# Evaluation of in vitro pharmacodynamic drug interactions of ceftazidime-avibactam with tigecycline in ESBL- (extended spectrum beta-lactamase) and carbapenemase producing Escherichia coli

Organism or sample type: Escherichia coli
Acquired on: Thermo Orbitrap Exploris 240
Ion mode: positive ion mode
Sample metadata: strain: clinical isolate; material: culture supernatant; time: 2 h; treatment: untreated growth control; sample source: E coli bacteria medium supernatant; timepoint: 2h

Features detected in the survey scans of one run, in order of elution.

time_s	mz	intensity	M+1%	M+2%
663	442.2292	6.7e5	17	-
663	201.0868	6.4e5	-	-
663	217.1544	5.6e5	-	-
663	395.2287	4.9e5	-	-
664	409.2443	5.2e6	23	2
664	343.2336	1.8e6	19	-
664	415.1932	1.5e6	19	-
664	612.3453	8.5e5	32	-
664	514.2978	8.5e5	25	-
665	458.2970	2.1e6	22	-
665	260.1604	1.7e6	13	-
665	440.2375	9.8e5	-	-
665	568.2718	8.8e5	21	-
665	584.2664	6.5e5	38	-
665	737.3565	6.4e5	41	-
665	559.3807	5.6e5	30	-
665	189.0868	5.3e5	-	-
665	458.2244	4.9e5	21	-
665	166.0861	5.3e6	-	-
665	331.2337	4.0e6	18	-
665	302.1707	3.6e6	18	-
665	72.0806	3.3e6	-	-
665	362.1556	1.2e6	15	-
665	485.3078	8.8e5	22	-
665	203.1388	8.6e5	-	-
665	368.1466	5.0e5	-	-
666	354.1149	1.6e6	11	9
666	343.1609	1.5e6	16	-
666	543.2402	7.9e5	20	-
666	423.2599	5.7e5	-	-
666	529.3336	5.2e5	23	-
667	319.1397	4.6e6	16	-
667	446.7351	2.9e6	40	-
667	618.3236	2.7e6	30	-
667	610.2819	1.2e6	-	-
667	499.2506	1.1e6	29	-
667	469.2765	5.0e5	26	-
668	412.1711	5.0e6	19	3
668	72.0806	3.3e6	-	-
668	446.2428	1.7e6	20	7
668	324.1185	7.9e5	18	-
669	190.1184	2.4e6	10	-
669	354.1768	6.6e5	21	-
669	173.0918	5.8e5	-	-
670	389.2391	1.5e6	22	-
670	390.2114	1.4e6	33	-
670	473.2823	4.9e5	-	-
671	603.3337	1.6e6	28	6
671	260.1894	8.4e5	-	-
673	274.2123	2.2e6	14	-
674	289.1999	3.1e6	8	4
674	375.2235	3.0e6	17	-
674	575.3979	6.1e5	32	-
676	376.1711	3.1e6	18	-
677	625.3405	5.4e6	27	5
677	201.0868	3.3e6	7	-
677	313.1742	2.3e6	30	-
677	317.2179	1.9e6	15	-
677	387.1871	1.5e6	23	9
677	690.4019	7.7e5	39	-
677	369.2492	5.2e5	-	-
678	342.1768	3.1e6	16	-
678	604.2814	1.3e6	29	-
678	260.1603	7.8e5	-	-
678	225.1231	7.7e5	17	-
679	166.0860	5.8e6	-	-
679	118.0861	4.2e6	-	-
679	150.0581	3.3e6	-	-
679	334.1794	1.8e6	31	-
679	665.3605	7.4e5	28	91
679	240.0978	6.4e5	-	-
679	410.1642	5.1e5	-	-
680	375.2058	1.9e6	19	7
680	601.3405	1.7e6	31	-
680	584.3392	1.5e6	25	-
680	746.3815	1.3e6	42	11
680	321.1918	8.7e5	51	-
680	388.1824	6.3e5	-	-
680	417.2451	6.2e5	-	-
680	156.1493	5.1e5	-	-
680	383.2261	5.0e5	-	-
681	641.3758	1.2e6	42	9
681	375.2346	1.1e6	18	-
681	472.2033	6.1e5	19	-
681	255.1337	5.9e5	-	-
683	558.3237	2.7e6	29	6
683	486.2917	1.6e6	25	-
683	218.1133	1.4e6	-	-
683	451.2294	5.4e5	25	-
684	241.0793	1.4e6	7	-
685	374.1553	4.9e5	-	-
686	261.1937	1.2e6	-	-
686	256.1423	5.3e5	-	-
687	403.2296	4.0e6	19	-
687	278.1528	8.1e5	13	-
687	320.1449	7.2e5	11	-
687	156.0766	7.0e5	-	-
687	408.2219	6.7e5	35	-
687	312.1663	6.5e5	-	-
687	277.1267	5.9e5	16	-
687	237.1343	5.3e5	-	-
687	501.2297	4.9e5	-	-
688	166.0860	5.7e6	-	-
688	476.2821	4.7e6	20	5
688	129.1020	6.1e5	-	-
689	150.0581	3.3e6	-	-
689	356.1924	1.0e6	23	-
689	376.1710	6.7e5	-	-
689	402.2455	6.1e5	-	-
690	147.1126	1.0e6	-	-
690	643.3513	5.6e5	-	-
690	802.8429	5.0e5	71	-
691	485.2348	1.6e6	19	-
691	260.2035	1.5e6	-	-
691	440.1659	8.5e5	30	-
691	373.2442	6.9e5	-	-
691	517.2246	6.8e5	25	-
691	472.2144	1.1e6	18	-
691	564.2379	6.6e5	-	-
691	296.1091	5.8e5	-	-
691	253.0854	4.9e5	-	-
692	118.0861	4.0e6	-	-
692	519.3857	3.2e6	28	-
692	260.1892	2.5e6	-	-
692	260.2055	2.3e6	-	-
692	282.1784	1.9e6	14	-
692	260.1847	9.7e5	-	-
692	86.0947	7.6e5	-	-
692	541.3675	7.3e5	-	-
692	260.1381	5.7e5	-	-
692	260.2535	5.2e5	-	-
693	242.1861	4.8e6	10	-
693	150.0582	3.1e6	-	-
693	261.1936	2.8e6	6	-
693	542.2560	1.6e6	-	-
693	602.3245	1.3e6	-	-
693	147.1126	1.1e6	-	-
693	129.1020	9.0e5	-	-
693	632.3351	5.2e5	37	-
694	86.0963	5.8e6	6	-
694	597.3343	5.0e6	26	5
694	554.3035	1.6e6	24	-
694	65.0496	6.5e5	-	-
694	226.0820	6.2e5	-	-
695	379.2083	8.9e5	21	-
695	416.2611	4.9e5	28	-
696	294.1669	1.2e6	-	-
697	810.3611	2.1e6	46	-
697	357.2492	1.3e6	21	-
697	248.1240	8.7e5	-	-
697	630.2715	7.5e5	-	-
698	205.0817	1.9e6	7	-
699	271.0897	5.0e6	9	-
699	375.2234	4.0e6	16	-
699	417.2452	2.3e6	22	-
699	497.2083	1.2e6	18	-
699	250.1052	1.1e6	-	-
699	519.1900	6.0e5	-	-
699	352.0628	5.9e5	-	-
699	170.0446	5.3e5	-	-
699	382.1717	5.0e5	22	-
700	74.0599	8.7e5	-	-
700	287.0637	7.6e5	-	-
700	213.0868	7.5e5	-	-
701	504.2769	2.6e6	27	-
701	249.1449	2.4e6	22	-
701	497.2823	2.0e6	25	6
701	120.0806	1.9e6	-	-
701	347.2286	1.2e6	18	-
702	184.0731	1.3e6	-	-
702	553.2903	1.1e6	14	-
702	350.1555	9.7e5	15	-
702	257.1606	8.9e5	24	-
703	72.0806	3.4e6	-	-
703	362.1555	1.5e6	16	-
703	573.2505	7.2e5	28	-
703	346.2210	6.5e5	-	-
703	189.0868	5.8e5	-	-
704	295.0955	1.7e6	13	-
705	299.0999	6.3e6	11	2
705	306.1591	6.0e6	12	5
705	331.2336	1.5e6	18	-
705	376.1712	9.7e5	18	-
705	544.3196	5.1e5	-	-
705	553.7919	5.1e5	-	-
706	416.1595	1.8e6	20	-
706	471.2920	1.6e6	19	-
706	134.0445	7.1e5	-	-
706	373.1715	5.5e5	-	-
709	156.0713	7.9e5	-	-
710	134.0446	1.3e6	-	-
711	526.2976	7.3e5	43	-
711	460.2509	6.3e5	-	-
711	253.1235	5.6e5	-	-
711	474.2917	5.3e5	25	-
713	178.0585	4.9e5	-	-
714	294.1669	4.1e6	13	3
714	275.1842	1.9e6	12	-
714	70.0638	7.4e5	-	-
715	411.2163	4.1e6	42	-
715	157.0736	1.9e6	9	-
715	163.0711	1.2e6	-	-
715	821.4245	7.4e5	49	-
715	280.1487	6.0e5	-	-
715	170.0445	5.8e5	-	-
715	115.0879	5.4e5	-	-
715	95.0602	5.0e5	-	-
715	448.1823	4.9e5	-	-
715	235.1187	4.2e6	12	-
715	205.0817	2.9e6	8	-
715	175.1439	1.9e6	-	-
715	254.1266	7.3e5	-	-
715	187.0711	6.4e5	-	-
715	407.2283	5.0e5	-	-
716	166.0860	4.9e6	-	-
716	150.0581	2.8e6	-	-
716	375.2346	9.0e5	-	-
716	275.1110	5.2e5	-	-
717	120.0806	1.8e6	13	-
718	84.0803	9.6e5	-	-
719	246.1720	2.4e6	-	-
719	469.2763	1.1e6	23	-
719	414.2707	1.0e6	-	-
719	331.2336	9.1e5	18	-
719	246.1698	7.4e5	-	-
720	189.1596	5.6e6	11	-
720	72.0806	3.0e6	-	-
720	247.1784	2.6e6	8	12
720	268.1628	1.1e6	15	-
720	84.0791	7.3e5	-	-
720	513.3364	5.0e5	23	-
721	491.3545	3.8e6	26	-
721	129.1020	1.6e6	8	-
721	61.5456	6.0e5	-	-
722	86.0963	5.7e6	-	-
722	341.2180	1.7e6	18	-
722	189.1232	8.8e5	-	-
722	479.2244	7.4e5	28	-
722	491.1977	7.1e5	-	-
722	228.1704	6.4e5	-	-
723	362.1554	4.7e6	19	-
723	643.3398	1.7e6	29	-
723	267.1642	1.1e6	-	-
724	423.2235	1.0e6	26	-
725	150.0581	3.2e6	-	-
726	299.0999	6.5e6	10	-
727	259.0922	1.8e6	12	-
727	446.2605	1.2e6	-	-
727	187.0711	6.1e5	-	-
727	574.3186	5.4e5	27	-
728	86.0963	5.1e6	-	-
728	226.0821	3.8e6	9	-
728	182.0922	9.6e5	11	-
728	303.2023	4.5e6	13	-
729	472.2761	5.9e6	25	5
730	166.0861	5.4e6	-	-
730	586.3185	5.4e5	29	-
731	347.2286	6.4e6	15	2
731	558.2512	7.6e5	26	-
732	86.0963	5.6e6	-	-
732	317.2180	3.3e6	17	-
732	150.0581	3.1e6	-	-
733	436.2079	2.2e6	41	-
733	373.1714	9.4e5	18	-
733	449.1875	8.1e5	16	-
734	328.1851	7.2e5	29	-
735	274.1999	7.1e5	-	-
735	296.1687	6.3e5	-	-
736	274.1767	2.5e6	10	20
737	275.1843	6.2e6	8	-
737	547.3667	3.4e6	24	4
737	72.0794	8.5e5	-	-
737	102.0548	5.2e5	-	-
738	400.2299	3.3e6	18	-
738	217.0817	1.8e6	-	-
738	68.5472	7.6e5	-	-
738	257.0745	5.9e5	-	-
738	234.1084	4.8e5	-	-
740	170.0922	5.5e5	-	-
740	322.1870	5.2e6	16	-
740	695.3404	1.7e6	71	-
741	407.2286	4.0e6	21	3
742	421.1860	9.0e5	18	-
742	561.7799	8.4e5	-	-
742	442.2405	5.7e5	-	-
742	310.1869	5.0e5	-	-
743	347.2286	5.9e6	18	-
743	118.0861	3.6e6	-	-
743	365.1850	1.2e6	19	-
743	343.2086	6.5e5	-	-
743	110.0712	5.9e5	-	-
744	460.3126	4.5e6	20	4
744	767.4033	8.8e5	44	13
744	429.2452	7.4e5	-	-
744	388.2300	5.7e5	-	-
746	241.0818	1.2e6	13	-
746	497.2587	9.6e5	11	-
746	542.2561	9.5e5	33	-
746	299.0845	8.8e5	-	-
746	226.1549	8.7e5	14	-
746	525.7694	5.7e5	22	-
747	86.0963	5.2e6	-	-
747	118.0861	3.9e6	-	-
747	72.0806	3.6e6	-	-
747	150.0581	3.3e6	-	-
747	362.1554	2.7e6	17	-
747	227.1137	1.3e6	12	-
747	267.1580	9.0e5	-	-
747	161.1283	7.1e5	-	-
747	272.1604	5.3e5	-	-
747	556.3193	5.0e5	39	-
747	257.1425	4.8e5	-	-
748	257.1243	2.0e6	15	-
748	278.6634	1.5e6	24	-
750	136.5893	5.6e6	-	-
750	294.1808	4.8e6	17	-
750	90.0548	2.0e6	-	-
750	273.1685	1.5e6	10	-
750	175.1188	1.3e6	11	-
750	70.0638	4.9e5	-	-
750	84.0806	4.9e5	-	-
751	378.1504	1.7e6	18	-
751	137.0910	1.0e6	-	-
752	191.0661	9.1e5	-	-
752	129.1021	8.0e5	-	-
752	382.1719	5.2e5	23	-
753	228.1705	3.8e6	11	-
753	247.1784	2.3e6	8	-
753	147.1126	1.2e6	12	-
753	72.0794	9.9e5	-	-
753	491.3546	5.5e5	-	-
754	217.0817	3.0e6	11	-
754	235.0923	1.6e6	-	-
754	403.2296	1.1e6	19	-
755	372.2238	6.4e6	21	-
755	562.2775	1.2e6	62	-
755	303.2023	8.5e5	-	-
755	348.1398	6.7e5	16	-
755	338.1931	5.4e5	-	-
756	517.7721	2.0e6	57	-
756	360.1398	5.2e5	-	-
757	400.2301	4.9e5	17	-
758	373.1715	6.3e5	16	-
758	415.2117	6.0e5	-	-
759	86.0963	5.2e6	-	-
759	150.0581	2.8e6	-	-
759	188.1755	1.5e6	9	-
759	192.0865	8.9e5	-	-
759	157.1081	5.4e5	-	-
760	532.2669	8.5e5	50	-
760	386.2396	6.0e5	19	-
761	425.2615	2.7e6	19	-
761	395.2034	1.2e6	22	-
761	334.1794	1.2e6	40	-
761	728.3892	4.9e5	49	-
763	519.2592	5.6e5	58	-
764	375.2235	5.8e6	15	2
764	483.2431	7.1e5	49	-
764	727.8878	5.2e5	-	-
765	411.2234	5.3e6	25	3
765	386.1320	8.6e5	15	-
765	347.2285	6.7e5	15	-
765	102.0548	5.7e5	-	-
765	329.1928	5.0e5	28	-
765	384.1874	4.8e5	-	-
766	166.0860	5.1e6	-	-
766	150.0583	2.9e6	-	-
766	70.0638	1.2e6	-	-
766	303.1118	5.8e5	-	-
766	226.1548	5.3e6	11	-
766	245.1628	2.2e6	8	6
766	506.2450	8.6e5	-	-
767	333.2129	4.6e6	15	-
767	407.1955	1.8e6	18	-
767	235.0924	1.3e6	-	-
767	122.5862	8.7e5	-	-
767	590.7881	6.3e5	52	-
767	385.1953	5.7e5	46	-
767	769.3822	5.0e5	41	-
767	540.1787	5.0e5	-	-
768	421.1860	2.0e6	16	4
768	262.1394	6.7e5	14	-
768	271.1032	4.9e5	-	-
769	267.1085	1.2e6	9	-
769	532.2831	8.5e5	20	-
770	367.1973	1.3e6	17	-
770	212.0664	6.0e5	-	-
771	393.1800	5.5e5	17	-
772	192.0865	5.0e5	-	-
773	245.0766	1.2e6	-	-
773	258.1447	5.1e5	-	-
775	86.0963	4.7e6	-	-
775	118.0861	3.6e6	-	-
775	386.2144	1.8e6	16	-
775	374.2144	1.1e6	-	-
775	416.7478	6.3e5	46	-
776	166.0860	4.9e6	-	-
776	310.1870	3.6e6	16	-
776	227.1137	1.2e6	-	-
776	176.1157	1.1e6	-	-
